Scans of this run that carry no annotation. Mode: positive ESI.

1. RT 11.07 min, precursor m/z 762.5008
{"ms2": [[164.009,999],[762.503,956],[621.486,845],[635.465,827],[599.503,610],[719.461,578],[277.181,416],[622.488,366],[637.447,354],[120.967,347],[589.447,331],[600.509,292],[636.467,223],[720.462,204],[638.447,176],[184.073,173],[148.999,157],[439.219,153]]}

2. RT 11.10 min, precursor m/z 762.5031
{"ms2": [[589.447,999],[277.180,718],[164.009,692],[621.485,541],[762.504,526],[599.502,362],[635.480,351],[184.074,344],[719.460,307],[590.451,285],[637.444,274],[622.489,263],[600.511,209],[120.966,195],[249.186,171],[137.062,161],[636.467,137],[278.184,130]]}

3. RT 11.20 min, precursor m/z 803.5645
{"ms2": [[803.563,999],[637.480,93],[589.444,90],[521.304,72],[523.324,70],[277.182,62],[638.493,42],[184.073,38],[635.487,35],[590.449,33],[522.307,32],[278.182,25],[337.274,23],[339.288,22],[683.488,17],[615.462,16],[524.338,16],[263.239,15]]}

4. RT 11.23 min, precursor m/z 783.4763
{"ms2": [[657.471,999],[783.478,837],[658.477,330],[659.477,129],[277.179,123],[675.480,70],[184.075,66],[615.461,57],[335.259,56],[341.305,50],[363.216,46],[676.482,42],[661.498,33],[415.221,29],[781.565,28],[611.433,27],[654.477,25],[419.240,24]]}

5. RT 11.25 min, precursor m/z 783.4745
{"ms2": [[657.470,999],[783.477,808],[658.473,417],[341.307,132],[659.477,103],[675.487,95],[335.260,83],[277.182,79],[615.461,58],[261.224,56],[184.074,54],[676.478,34],[781.565,32],[527.244,32],[781.511,32],[443.248,28],[363.220,28],[137.061,28]]}

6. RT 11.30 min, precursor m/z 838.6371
{"ms2": [[838.638,999],[835.586,16],[615.495,15],[836.581,12],[693.483,9],[817.585,8],[694.488,6],[623.412,6],[555.346,5],[184.069,5]]}

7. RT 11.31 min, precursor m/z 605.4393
{"ms2": [[605.441,999],[603.444,98],[165.091,83],[282.322,61]]}

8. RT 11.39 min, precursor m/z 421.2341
{"ms2": [[200.202,999],[256.264,372],[228.234,241],[172.172,134],[421.234,105],[201.205,73],[102.093,66],[284.298,65],[88.078,65],[321.144,58],[312.327,52],[146.984,47],[257.266,30],[130.121,27],[229.241,27],[242.246,25],[298.309,24],[116.110,22]]}

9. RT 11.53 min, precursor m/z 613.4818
{"ms2": [[613.481,999],[282.329,47]]}

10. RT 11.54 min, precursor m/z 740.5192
{"ms2": [[148.998,999],[617.454,978],[595.472,643],[618.458,306],[596.476,249],[599.504,193],[465.238,187],[600.506,88],[167.009,74],[619.461,57],[635.466,55],[261.222,52],[121.102,49],[597.481,47],[135.117,47],[483.248,36],[107.086,33],[335.260,31]]}

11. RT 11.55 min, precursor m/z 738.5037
{"ms2": [[617.454,999],[595.472,998],[148.998,984],[599.503,420],[596.476,342],[465.238,198],[600.507,182],[618.453,125],[167.009,85],[635.469,79],[135.120,72],[335.258,70],[597.477,64],[121.102,61],[261.222,58],[483.251,48],[611.458,42],[263.237,42]]}

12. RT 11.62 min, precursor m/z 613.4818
{"ms2": [[613.480,999],[335.260,50],[313.273,31],[357.251,27],[336.273,22],[611.559,22]]}

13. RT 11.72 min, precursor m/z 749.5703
{"ms2": [[749.569,999],[585.523,993],[586.528,388],[187.037,265],[746.473,112],[551.330,99],[148.997,98],[607.394,90],[663.454,76],[495.267,74],[587.530,74],[620.467,70],[747.556,67],[583.509,61],[87.057,46],[608.395,46],[664.459,43],[552.332,43]]}

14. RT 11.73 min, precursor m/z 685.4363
{"ms2": [[685.436,999],[609.400,5]]}

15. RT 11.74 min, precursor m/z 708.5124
{"ms2": [[607.392,999],[551.329,892],[663.455,799],[495.267,707],[608.395,494],[664.457,432],[552.335,386],[496.271,214],[439.205,110],[609.399,98],[665.463,87],[553.335,69],[497.276,35],[708.511,34],[440.209,28],[610.399,21],[383.147,18],[666.471,14]]}

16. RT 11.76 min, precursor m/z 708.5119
{"ms2": [[551.329,999],[607.391,955],[663.454,813],[495.268,740],[664.457,453],[608.394,449],[552.333,374],[496.272,248],[439.203,130],[609.396,82],[665.462,69],[553.336,56],[497.275,46],[440.207,35],[708.509,27],[383.146,20],[554.335,12],[551.217,12]]}

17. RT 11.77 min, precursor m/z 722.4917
{"ms2": [[685.436,999],[551.330,370],[607.391,359],[686.439,314],[495.267,286],[663.454,252],[608.395,146],[664.458,132],[552.334,131],[595.473,110],[496.270,88],[439.205,54],[596.475,42],[609.398,31],[553.333,26],[665.463,23],[261.222,17],[687.444,16]]}

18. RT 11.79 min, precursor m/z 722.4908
{"ms2": [[685.436,999],[686.440,289],[551.329,286],[607.392,257],[495.267,208],[663.453,174],[595.474,141],[608.396,111],[552.332,99],[664.457,92],[496.270,61],[596.477,46],[439.205,43],[335.260,24],[609.395,21],[687.442,19],[553.333,16],[665.462,16]]}

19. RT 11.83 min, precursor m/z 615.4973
{"ms2": [[615.496,999],[319.189,165],[320.192,28],[555.477,18],[556.487,11],[613.327,9],[612.530,9],[613.519,9],[219.176,8]]}

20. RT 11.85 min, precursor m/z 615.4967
{"ms2": [[615.495,999],[319.189,138],[320.193,21],[555.477,18],[161.132,12],[259.168,11],[556.486,10],[219.177,7],[163.148,7],[612.467,7],[109.102,6],[321.195,6],[594.560,6],[556.453,5]]}

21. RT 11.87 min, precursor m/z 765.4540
{"ms2": [[765.447,999],[195.004,470],[323.197,200],[101.072,182],[487.217,170],[465.239,145],[595.472,136],[170.981,100],[593.452,83],[164.008,76],[763.515,58],[596.471,56],[621.486,52],[466.242,47],[762.515,44],[719.463,44],[324.202,43],[571.471,42]]}

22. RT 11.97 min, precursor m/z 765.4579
{"ms2": [[195.004,999],[765.451,393],[593.454,209],[595.471,124],[597.489,112],[594.460,98],[571.473,95],[101.071,87],[763.488,74],[465.235,67],[487.232,67],[596.478,63],[762.510,55],[323.196,49],[639.471,43],[572.474,42],[489.239,41],[599.496,39]]}

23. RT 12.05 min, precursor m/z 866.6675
{"ms2": [[866.669,999],[593.276,121],[592.265,37],[533.260,34],[863.569,34],[594.282,31],[864.579,26],[148.088,11],[500.329,9],[609.273,9]]}

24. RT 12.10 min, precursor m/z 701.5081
{"ms2": [[575.505,999],[576.507,478],[572.476,388],[573.491,180],[577.504,146],[148.998,124],[183.043,121],[263.237,105],[579.440,88],[261.224,87],[239.239,85],[95.086,85],[571.470,82],[313.275,77],[337.274,72],[121.106,69],[574.492,61],[264.242,60]]}

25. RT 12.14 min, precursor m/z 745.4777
{"ms2": [[148.998,999],[745.478,764],[619.469,711],[620.473,328],[597.489,281],[598.492,137],[465.238,89],[467.254,80],[621.476,75],[167.009,73],[617.454,47],[637.480,42],[743.463,40],[599.496,40],[263.238,30],[95.087,29],[150.002,27],[121.102,27]]}

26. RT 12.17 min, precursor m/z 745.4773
{"ms2": [[148.998,999],[619.470,756],[745.477,740],[620.474,334],[597.488,303],[598.492,143],[465.239,90],[467.254,85],[167.009,77],[621.476,62],[637.479,45],[599.496,43],[617.454,31],[121.103,29],[743.460,27],[466.243,26],[150.001,26],[485.264,25]]}

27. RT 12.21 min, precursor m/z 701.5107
{"ms2": [[575.503,999],[576.507,402],[572.475,157],[577.507,107],[573.486,92],[183.042,74],[337.273,64],[313.272,61],[123.121,60],[109.104,58],[263.231,53],[155.010,49],[239.236,47],[95.087,45],[148.998,45],[81.071,40],[121.103,40],[261.225,38]]}

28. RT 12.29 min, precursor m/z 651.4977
{"ms2": [[187.038,999],[651.499,609],[487.448,338],[188.041,132],[488.452,93],[205.048,87],[636.599,62],[649.535,55],[635.605,53],[634.599,51],[161.021,47],[649.429,41],[338.342,41]]}

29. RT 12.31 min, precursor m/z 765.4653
{"ms2": [[195.004,999],[597.490,337],[765.469,251],[593.454,186],[594.457,92],[571.471,80],[598.492,75],[487.221,73],[572.474,50],[489.238,41],[176.992,38],[325.213,36],[337.274,35],[183.043,34],[323.196,32],[196.007,31],[465.240,27],[599.503,27]]}

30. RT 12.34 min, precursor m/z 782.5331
{"ms2": [[597.489,999],[598.492,475],[599.497,104],[263.236,55],[335.154,50],[183.042,46],[261.226,43],[337.272,40],[225.042,38],[335.258,35],[133.101,33],[337.165,31],[135.116,29],[659.407,26],[189.005,26],[339.164,25],[227.044,22],[107.086,21]]}

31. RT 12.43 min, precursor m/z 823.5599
{"ms2": [[101.072,999],[262.256,240],[628.601,142],[821.600,80],[821.671,69],[646.612,68],[700.522,55],[647.630,53],[597.490,52],[575.505,48],[699.519,47],[124.088,46],[820.649,41],[820.584,39],[809.663,38],[630.615,38],[598.488,35]]}

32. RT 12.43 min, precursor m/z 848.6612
{"ms2": [[848.660,999],[124.088,603],[597.489,505],[598.493,218],[125.087,133],[123.094,79],[599.492,55],[128.106,44],[337.273,29],[126.085,27],[261.221,26],[183.038,24]]}

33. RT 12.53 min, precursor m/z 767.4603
{"ms2": [[195.004,999],[767.460,939],[597.487,343],[765.466,332],[593.453,211],[598.490,119],[571.470,91],[594.456,83],[325.214,69],[323.198,63],[487.221,59],[572.475,50],[489.238,47],[337.277,46],[465.240,46],[335.258,39],[176.994,35],[196.007,33]]}

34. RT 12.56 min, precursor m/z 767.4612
{"ms2": [[195.004,999],[767.459,860],[597.487,293],[765.467,276],[593.454,177],[598.493,109],[571.473,90],[594.457,83],[325.211,62],[487.220,59],[323.196,50],[489.238,49],[196.008,46],[467.255,45],[465.240,36],[170.980,30],[176.993,23],[572.477,22]]}

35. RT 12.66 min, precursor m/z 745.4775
{"ms2": [[148.998,999],[745.477,795],[619.469,764],[620.472,339],[597.488,294],[598.492,137],[465.238,91],[467.254,88],[167.009,80],[621.478,80],[637.480,46],[599.494,36],[121.102,33],[466.242,25],[150.002,25],[483.249,25],[485.263,24],[263.237,23]]}

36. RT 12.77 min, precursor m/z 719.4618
{"ms2": [[148.998,999],[593.454,860],[719.462,787],[597.487,634],[594.458,371],[571.472,205],[598.492,147],[595.467,132],[441.239,115],[167.008,87],[465.238,86],[572.475,76],[337.272,57],[261.222,57],[573.481,56],[121.102,56],[575.502,53],[183.042,51]]}

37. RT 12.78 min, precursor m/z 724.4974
{"ms2": [[597.487,999],[598.492,382],[148.998,301],[721.473,174],[595.465,150],[599.498,143],[263.238,96],[337.275,84],[722.480,76],[335.258,74],[261.222,73],[573.486,73],[183.043,67],[575.506,61],[724.499,56],[596.472,48],[121.102,48],[123.118,42]]}

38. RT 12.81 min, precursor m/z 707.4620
{"ms2": [[148.999,999],[707.461,868],[581.454,680],[559.472,397],[582.460,376],[560.475,141],[585.481,127],[643.526,117],[467.256,106],[167.011,98],[335.259,58],[561.473,56],[135.116,56],[465.243,56],[599.469,47],[705.476,47],[429.242,45],[261.220,44]]}

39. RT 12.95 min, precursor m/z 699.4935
{"ms2": [[573.488,999],[571.473,544],[574.493,429],[575.504,271],[572.477,217],[183.043,143],[570.455,114],[148.997,113],[696.468,105],[261.224,83],[335.255,75],[311.258,73],[576.507,71],[155.012,70],[135.116,62],[337.277,62],[239.236,61],[548.483,59]]}

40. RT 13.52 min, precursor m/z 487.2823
{"ms2": [[255.136,999],[273.147,211],[256.140,184],[257.148,31],[187.150,30]]}

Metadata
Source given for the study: food metagenome
Instrument: maXis
Study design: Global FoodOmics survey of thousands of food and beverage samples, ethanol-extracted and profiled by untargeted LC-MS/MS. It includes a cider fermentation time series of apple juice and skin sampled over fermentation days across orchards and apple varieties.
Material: food
Method: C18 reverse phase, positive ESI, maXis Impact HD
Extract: ethanol-water
Data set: GFOP - Food - Plate1-26;28
